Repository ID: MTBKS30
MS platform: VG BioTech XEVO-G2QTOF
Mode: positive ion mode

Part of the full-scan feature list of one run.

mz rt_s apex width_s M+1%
145.931 39 2.2e2 4 -
154.967 39 1.3e2 3 -
97.969 40 1.6e2 6 -
107.950 40 2.0e2 6 -
156.967 40 1.3e2 6 -
128.949 41 5.1e2 6 -
113.962 41 3.0e2 4 -
143.958 41 2.9e2 2 -
186.957 41 5.5e2 2 -
158.000 41 2.6e2 2 -
158.008 41 1.6e2 3 -
130.968 42 5.4e2 2 -
186.954 42 4.7e2 2 -
97.965 42 1.6e2 3 -
221.937 42 1.3e2 3 -
115.988 44 4.5e2 3 -
73.532 44 4.1e2 3 -
87.994 44 3.3e2 5 -
172.977 44 1.9e2 3 -
299.890 44 1.6e2 3 -
153.947 44 1.4e2 3 -
66.019 45 4.0e2 3 -
82.014 45 3.2e2 3 -
81.033 53 2.2e2 10 -
140.994 55 5.3e2 6 -
115.039 56 4.7e2 4 -
124.038 56 4.5e2 4 -
95.049 56 3.3e2 3 -
133.049 56 2.3e2 6 -
175.061 56 1.7e2 5 -
109.027 57 5.2e2 7 -
351.068 57 4.8e2 5 -
130.086 57 4.1e2 6 -
186.075 57 4.0e2 5 -
432.170 57 3.8e2 9 -
370.082 57 3.2e2 5 -
150.979 57 3.1e2 4 -
101.023 57 2.8e2 5 -
256.082 57 2.2e2 5 -
175.112 57 2.2e2 4 -
